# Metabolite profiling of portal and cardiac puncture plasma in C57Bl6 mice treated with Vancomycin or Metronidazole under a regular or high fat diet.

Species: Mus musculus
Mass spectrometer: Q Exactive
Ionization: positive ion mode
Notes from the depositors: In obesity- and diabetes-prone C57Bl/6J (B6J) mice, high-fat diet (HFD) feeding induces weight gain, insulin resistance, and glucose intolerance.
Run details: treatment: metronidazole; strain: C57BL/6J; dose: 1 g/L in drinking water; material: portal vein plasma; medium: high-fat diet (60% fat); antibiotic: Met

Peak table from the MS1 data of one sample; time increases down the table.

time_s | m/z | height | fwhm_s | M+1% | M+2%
157 | 165.075 | 7.6e5 | 15 | - | -
157 | 144.981 | 5.5e5 | 1 | - | -
157 | 349.235 | 4.4e5 | 10 | 24 | -
157 | 146.980 | 2.6e5 | 1 | - | -
157 | 184.046 | 6.7e5 | 30 | - | -
158 | 173.074 | 6.1e5 | 10 | - | -
158 | 287.184 | 2.7e5 | 18 | - | -
159 | 369.349 | 6.4e5 | 23 | 32 | -
160 | 193.143 | 9.0e5 | 14 | - | -
160 | 784.659 | 3.2e5 | 12 | 53 | -
160 | 294.154 | 2.7e5 | 27 | - | -
160 | 228.158 | 6.8e5 | 13 | - | -
160 | 338.048 | 4.4e5 | 50 | - | -
160 | 336.051 | 2.5e5 | 50 | - | -
161 | 135.101 | 3.8e5 | 60 | 8 | -
163 | 200.127 | 7.1e5 | 14 | - | -
163 | 717.055 | 2.3e5 | 50 | - | -
163 | 246.168 | 2.7e5 | 14 | 12 | -
163 | 76.039 | 2.7e5 | 15 | - | -
164 | 260.076 | 3.2e5 | 14 | - | -
165 | 273.096 | 3.7e5 | 14 | 16 | -
166 | 340.045 | 3.8e5 | 51 | - | -
166 | 715.058 | 3.9e5 | 50 | - | -
166 | 243.096 | 3.0e5 | 19 | 17 | -
166 | 250.986 | 2.9e5 | 50 | - | -
167 | 233.091 | 1.1e6 | 12 | - | -
167 | 234.086 | 1.0e6 | 16 | 12 | -
167 | 259.187 | 3.3e5 | 10 | - | -
167 | 174.112 | 8.0e5 | 14 | - | -
168 | 186.111 | 3.5e5 | 15 | - | -
169 | 74.060 | 6.1e5 | 10 | - | -
170 | 247.106 | 2.2e6 | 13 | - | -
170 | 217.055 | 1.6e6 | 17 | - | -
170 | 711.064 | 4.1e5 | 50 | - | -
170 | 127.049 | 3.3e6 | 13 | - | -
170 | 174.050 | 1.3e6 | 17 | - | -
171 | 181.052 | 1.0e6 | 18 | - | -
171 | 713.060 | 5.0e5 | 50 | - | -
171 | 248.109 | 3.2e5 | 12 | - | -
171 | 700.566 | 3.0e5 | 16 | - | -
172 | 267.096 | 2.8e5 | 18 | 16 | -
172 | 237.168 | 6.4e5 | 18 | 14 | -
172 | 294.139 | 3.2e5 | 15 | - | -
172 | 172.096 | 2.8e5 | 14 | 10 | -
173 | 709.066 | 2.2e5 | 49 | - | -
173 | 165.111 | 2.4e5 | 16 | - | -
174 | 76.271 | 3.0e5 | 6 | - | -
175 | 76.272 | 4.5e5 | 9 | - | -
176 | 158.080 | 8.0e5 | 12 | - | -
176 | 133.049 | 7.6e5 | 5 | - | -
176 | 210.111 | 3.4e5 | 13 | - | -
176 | 337.173 | 3.7e5 | 18 | 21 | -
176 | 369.185 | 2.3e5 | 20 | - | -
177 | 113.036 | 5.0e5 | 1 | - | -
177 | 137.070 | 3.0e5 | 10 | - | -
177 | 76.272 | 5.9e5 | 8 | - | -
178 | 114.031 | 2.3e5 | 6 | - | -
179 | 74.096 | 8.1e5 | 4 | - | -
179 | 446.051 | 3.2e5 | 50 | - | -
180 | 179.127 | 1.1e6 | 18 | - | -
180 | 444.054 | 2.7e5 | 50 | - | -
180 | 156.065 | 2.7e5 | 17 | - | -
181 | 76.272 | 6.6e5 | 6 | - | -
181 | 267.057 | 2.6e5 | 19 | - | -
181 | 196.153 | 2.2e5 | 21 | - | -
182 | 115.038 | 4.1e5 | 19 | 4 | -
182 | 99.043 | 2.4e5 | 20 | - | -
182 | 81.033 | 2.3e5 | 19 | - | -
182 | 246.078 | 8.8e5 | 20 | - | -
182 | 117.054 | 3.9e5 | 19 | - | -
183 | 91.021 | 2.3e5 | 11 | - | -
183 | 160.132 | 2.2e5 | 17 | - | -
184 | 144.981 | 7.2e5 | 1 | - | -
184 | 146.979 | 4.6e5 | 1 | - | -
184 | 133.049 | 7.5e5 | 15 | - | -
184 | 154.060 | 4.2e5 | 19 | - | -
184 | 426.318 | 3.4e5 | 17 | - | -
185 | 76.271 | 4.5e5 | 2 | - | -
185 | 76.272 | 6.8e5 | 2 | - | -
186 | 114.037 | 1.2e6 | 8 | - | -
186 | 208.096 | 2.5e5 | 11 | 15 | -
186 | 347.121 | 6.9e5 | 17 | - | -
186 | 76.272 | 6.9e5 | 4 | - | -
186 | 128.045 | 4.6e5 | 14 | - | -
186 | 171.050 | 2.7e5 | 15 | - | -
187 | 212.163 | 7.0e5 | 19 | - | -
187 | 203.076 | 5.0e5 | 14 | 12 | -
187 | 76.271 | 4.6e5 | 1 | - | -
188 | 74.096 | 8.3e5 | 6 | - | -
188 | 686.511 | 2.3e5 | 8 | - | -
188 | 111.055 | 2.3e5 | 10 | - | -
189 | 269.184 | 1.4e6 | 18 | - | -
189 | 76.384 | 2.6e5 | 17 | - | -
190 | 731.521 | 8.9e5 | 17 | 42 | 10
190 | 144.981 | 4.1e5 | 1 | - | -
190 | 146.980 | 2.6e5 | 1 | - | -
190 | 144.065 | 2.3e5 | 9 | - | -
190 | 74.096 | 7.9e5 | 8 | - | -
190 | 668.453 | 4.5e5 | 23 | - | -
190 | 142.085 | 3.1e5 | 12 | - | -
